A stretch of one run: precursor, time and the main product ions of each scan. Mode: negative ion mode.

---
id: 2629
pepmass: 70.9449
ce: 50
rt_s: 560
mz: [55.442,58.182,58.659,63.449,63.598,65.153,70.945]
intensity: [741,773,744,820,792,827,999]

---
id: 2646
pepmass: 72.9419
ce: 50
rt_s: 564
mz: [51.310,61.221,62.344,63.463,68.876,69.694,72.942]
intensity: [512,517,506,528,490,460,999]

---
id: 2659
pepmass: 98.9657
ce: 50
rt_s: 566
mz: [55.362,55.725,62.008,65.447,73.744,74.592,74.608,81.342,87.160]
intensity: [722,831,906,746,825,732,999,761,716]

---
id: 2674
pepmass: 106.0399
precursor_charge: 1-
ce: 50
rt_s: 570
mz: [52.943,64.018,65.013,97.123,101.964,106.040]
intensity: [11,177,252,14,12,999]

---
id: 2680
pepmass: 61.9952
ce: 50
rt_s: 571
mz: [61.987]
intensity: [999]

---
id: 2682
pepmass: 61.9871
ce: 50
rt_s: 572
mz: [61.987]
intensity: [999]

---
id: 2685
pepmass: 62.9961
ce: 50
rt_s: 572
mz: [55.086,56.433,56.917,59.176,60.854,61.313,62.996]
intensity: [16,17,15,14,18,17,999]

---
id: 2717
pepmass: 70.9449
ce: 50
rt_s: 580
mz: [70.945]
intensity: [999]

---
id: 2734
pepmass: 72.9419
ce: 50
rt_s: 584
mz: [50.998,51.669,52.248,56.953,57.708,60.950,64.264,65.199,72.942]
intensity: [411,313,336,429,345,357,384,334,999]

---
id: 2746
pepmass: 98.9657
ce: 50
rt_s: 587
mz: [55.949,57.957,89.926]
intensity: [870,896,999]

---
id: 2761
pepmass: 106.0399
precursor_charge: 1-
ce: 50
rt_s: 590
mz: [64.018,65.013,79.029,102.136,106.040]
intensity: [177,250,20,16,999]

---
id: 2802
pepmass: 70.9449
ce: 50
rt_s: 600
mz: [61.042,70.945]
intensity: [297,999]

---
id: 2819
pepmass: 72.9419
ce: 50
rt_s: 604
mz: [55.200,57.678,59.944,70.686,72.942]
intensity: [349,357,346,351,999]

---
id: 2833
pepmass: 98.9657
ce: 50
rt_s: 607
mz: [52.962,70.954]
intensity: [999,964]

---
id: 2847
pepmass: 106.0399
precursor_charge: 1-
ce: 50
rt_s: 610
mz: [64.018,64.950,65.013,69.948,79.029,91.044,106.040]
intensity: [170,11,237,9,24,10,999]

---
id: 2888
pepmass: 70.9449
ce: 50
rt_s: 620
mz: [52.549,56.439,60.745,70.945]
intensity: [262,235,223,999]

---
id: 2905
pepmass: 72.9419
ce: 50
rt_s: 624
mz: [50.366,53.045,53.456,57.912,63.738,64.834,65.259,72.942]
intensity: [210,216,160,174,182,164,188,999]

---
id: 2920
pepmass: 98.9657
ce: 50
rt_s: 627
mz: [54.378,63.588,65.342,66.044,69.048,70.150,75.699,95.404]
intensity: [947,888,999,870,895,917,945,940]

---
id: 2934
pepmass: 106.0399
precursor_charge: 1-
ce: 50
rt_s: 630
mz: [53.945,64.018,65.013,84.879,106.040]
intensity: [13,149,304,18,999]

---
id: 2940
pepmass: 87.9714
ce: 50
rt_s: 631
mz: [68.541,68.850,86.294]
intensity: [999,886,975]

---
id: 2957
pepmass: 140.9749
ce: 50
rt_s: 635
mz: [70.945,81.010,85.015,85.061,125.881]
intensity: [999,118,137,122,122]

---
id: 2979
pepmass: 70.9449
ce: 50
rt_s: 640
mz: [50.522,56.380,57.343,59.548,67.710,70.945]
intensity: [141,160,154,191,162,999]

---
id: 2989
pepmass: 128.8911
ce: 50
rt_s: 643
mz: [50.129,54.477,57.001,61.498,119.207,128.891]
intensity: [22,21,23,20,23,999]

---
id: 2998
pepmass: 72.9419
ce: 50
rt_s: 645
mz: [52.261,54.029,54.115,54.277,55.163,56.770,58.664,64.957,65.989,72.942]
intensity: [186,208,192,201,208,221,201,186,205,999]

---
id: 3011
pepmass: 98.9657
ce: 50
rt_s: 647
mz: [51.565,55.898,61.286,63.614,65.543,65.561,65.785,71.199,76.622,81.969,89.284]
intensity: [829,870,826,819,858,836,848,999,792,844,845]

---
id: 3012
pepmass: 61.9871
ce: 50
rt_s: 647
mz: [61.962,61.987]
intensity: [10,999]

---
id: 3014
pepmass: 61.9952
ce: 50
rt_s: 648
mz: [61.962,61.987,62.013]
intensity: [9,999,9]

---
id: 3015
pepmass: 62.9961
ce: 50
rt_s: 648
mz: [51.427,61.484,62.996]
intensity: [13,14,999]

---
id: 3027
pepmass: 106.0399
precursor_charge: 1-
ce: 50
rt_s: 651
mz: [56.973,58.929,64.018,65.013,69.011,70.986,106.040]
intensity: [19,16,137,224,16,17,999]

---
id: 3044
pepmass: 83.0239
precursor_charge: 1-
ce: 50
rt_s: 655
mz: [65.013,68.001,83.024]
intensity: [17,19,999]

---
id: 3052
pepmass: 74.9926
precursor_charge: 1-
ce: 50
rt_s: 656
mz: [52.009,56.768,59.966,62.959,65.625,68.007,72.189,74.993]
intensity: [11,14,22,15,14,15,14,999]

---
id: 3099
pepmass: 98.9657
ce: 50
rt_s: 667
mz: [54.935,62.939,80.970]
intensity: [921,853,999]

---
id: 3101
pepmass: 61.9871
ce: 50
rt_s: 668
mz: [61.987,61.995]
intensity: [999,248]

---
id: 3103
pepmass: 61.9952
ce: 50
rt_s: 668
mz: [61.987,61.995]
intensity: [999,235]

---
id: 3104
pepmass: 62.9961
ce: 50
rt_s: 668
mz: [62.996]
intensity: [999]

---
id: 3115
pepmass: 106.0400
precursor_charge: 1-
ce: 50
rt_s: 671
mz: [59.067,64.018,65.013,79.029,106.040]
intensity: [15,154,222,24,999]

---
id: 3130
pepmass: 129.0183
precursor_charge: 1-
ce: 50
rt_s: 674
mz: [53.105,56.687,61.213,66.645,80.869,85.028]
intensity: [76,71,65,70,86,999]

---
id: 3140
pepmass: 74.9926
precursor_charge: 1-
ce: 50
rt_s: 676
mz: [59.966,63.735,74.993]
intensity: [25,13,999]

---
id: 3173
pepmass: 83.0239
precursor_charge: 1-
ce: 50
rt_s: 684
mz: [51.709,52.234,78.099,79.198,83.024]
intensity: [21,21,19,19,999]

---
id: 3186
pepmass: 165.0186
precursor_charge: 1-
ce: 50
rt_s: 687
mz: [76.051,82.040,90.970,121.028,144.007,149.009,163.026,165.018]
intensity: [29,65,30,999,30,56,24,42]

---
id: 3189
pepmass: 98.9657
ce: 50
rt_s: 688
mz: [55.307,85.613]
intensity: [999,902]

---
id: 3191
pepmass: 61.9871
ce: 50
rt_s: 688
mz: [61.962,61.987,61.995]
intensity: [9,999,229]

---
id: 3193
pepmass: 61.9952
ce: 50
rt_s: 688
mz: [61.961,61.987,61.995]
intensity: [9,999,236]

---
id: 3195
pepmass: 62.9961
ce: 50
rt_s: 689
mz: [59.960,62.996]
intensity: [6,999]

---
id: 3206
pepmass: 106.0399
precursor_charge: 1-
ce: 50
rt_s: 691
mz: [64.018,65.013,67.075,79.029,81.060,106.040]
intensity: [176,236,13,17,13,999]

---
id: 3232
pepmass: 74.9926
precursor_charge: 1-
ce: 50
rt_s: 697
mz: [59.966,61.219,66.476,74.993]
intensity: [16,11,11,999]

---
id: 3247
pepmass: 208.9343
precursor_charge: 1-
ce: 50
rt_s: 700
mz: [50.101,56.609,68.591,125.966,129.543,154.947,171.918,182.425]
intensity: [367,388,378,355,519,999,423,447]

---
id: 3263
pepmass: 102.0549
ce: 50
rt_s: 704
mz: [52.053,61.369,61.975,62.449,66.395,68.590,85.182,102.055]
intensity: [69,69,71,75,77,72,90,999]

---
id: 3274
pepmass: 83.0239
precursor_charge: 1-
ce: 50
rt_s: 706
mz: [55.013,65.013,68.000,83.024]
intensity: [13,15,16,999]

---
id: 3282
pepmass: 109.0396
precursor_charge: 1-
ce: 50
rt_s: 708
mz: [50.002,58.029,61.075,64.018,67.029,68.013,82.029,97.042,109.040]
intensity: [70,102,48,74,999,111,264,44,373]

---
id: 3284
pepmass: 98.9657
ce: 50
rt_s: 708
mz: [63.082,89.021]
intensity: [999,913]

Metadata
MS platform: Q Exactive
Method: data-dependent acquisition, negative mode, collision energy 50
Run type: pooled QC
Sample: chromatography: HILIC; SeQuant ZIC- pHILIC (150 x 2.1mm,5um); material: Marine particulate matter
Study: Homarine catabolism: Isotope-tracing metabolomics experiments for cruise TN397
